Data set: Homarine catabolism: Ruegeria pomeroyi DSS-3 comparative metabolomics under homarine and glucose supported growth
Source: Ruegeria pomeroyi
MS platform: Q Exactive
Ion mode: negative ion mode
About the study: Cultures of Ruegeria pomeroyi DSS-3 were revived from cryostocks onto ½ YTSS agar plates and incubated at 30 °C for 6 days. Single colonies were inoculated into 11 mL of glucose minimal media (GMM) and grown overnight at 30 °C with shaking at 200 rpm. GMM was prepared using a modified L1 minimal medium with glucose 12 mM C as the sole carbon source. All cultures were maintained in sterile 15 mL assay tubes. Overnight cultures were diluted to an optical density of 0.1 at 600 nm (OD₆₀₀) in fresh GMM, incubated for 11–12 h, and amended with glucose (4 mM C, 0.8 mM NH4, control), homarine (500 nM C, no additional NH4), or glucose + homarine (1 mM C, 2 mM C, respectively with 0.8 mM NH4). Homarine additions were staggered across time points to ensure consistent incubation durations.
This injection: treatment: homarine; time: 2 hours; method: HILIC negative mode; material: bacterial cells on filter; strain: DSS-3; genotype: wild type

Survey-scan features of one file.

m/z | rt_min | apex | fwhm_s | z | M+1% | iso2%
67.0289 | 2.47 | 8.4e4 | 14 | - | - | -
152.9854 | 2.47 | 5.7e4 | 16 | - | - | -
122.9665 | 2.47 | 4.6e4 | 175 | - | - | -
98.0348 | 2.47 | 3.8e4 | 10 | - | - | -
313.9312 | 2.47 | 3.6e4 | 7 | - | - | -
99.9246 | 2.47 | 3.6e4 | 12 | - | - | -
200.0937 | 2.47 | 3.4e4 | 10 | - | - | -
226.9217 | 2.48 | 4.5e4 | 25 | - | - | -
82.9598 | 2.48 | 3.5e4 | 25 | - | - | -
166.9565 | 2.48 | 3.3e4 | 29 | - | - | -
155.9461 | 2.48 | 3.1e4 | 7 | - | - | -
140.0094 | 2.50 | 6.7e4 | 18 | - | - | -
87.0188 | 2.50 | 4.1e4 | 60 | - | - | -
234.9321 | 2.51 | 3.3e4 | 14 | - | - | -
250.1448 | 2.53 | 4.3e4 | 6 | - | - | -
94.0286 | 2.53 | 4.2e4 | 21 | - | - | -
119.0240 | 2.53 | 3.9e4 | 12 | - | - | -
96.9589 | 2.56 | 2.9e5 | 19 | - | - | -
78.9177 | 2.56 | 3.8e4 | 30 | - | - | -
228.0696 | 2.56 | 3.6e4 | 23 | - | - | -
127.0026 | 2.58 | 5.3e4 | 22 | - | - | -
157.0862 | 2.58 | 3.1e4 | 5 | - | - | -
138.0299 | 2.61 | 3.1e4 | 25 | - | - | -
61.0058 | 2.63 | 3.5e4 | 17 | - | - | -
161.0460 | 2.66 | 6.9e4 | 5 | - | - | -
165.0773 | 2.66 | 6.7e4 | 11 | - | - | -
152.0457 | 2.66 | 5.8e4 | 6 | - | - | -
161.0824 | 2.66 | 5.6e4 | 21 | - | - | -
202.0728 | 2.66 | 4.6e4 | 21 | - | - | -
126.9040 | 2.66 | 4.6e4 | 14 | - | - | -
123.0666 | 2.66 | 3.9e4 | 6 | - | - | -
139.0503 | 2.66 | 3.5e4 | 7 | - | - | -
258.9210 | 2.67 | 3.2e4 | 9 | - | - | -
204.9129 | 2.67 | 3.2e4 | 5 | - | - | -
116.0243 | 2.69 | 5.1e4 | 17 | - | - | -
129.0295 | 2.69 | 3.5e4 | 13 | - | - | -
160.0508 | 2.69 | 3.4e4 | 12 | - | - | -
209.0453 | 2.70 | 3.7e4 | 13 | - | - | -
188.9388 | 2.72 | 4.0e4 | 17 | - | - | -
214.0814 | 2.75 | 1.2e5 | 25 | - | - | -
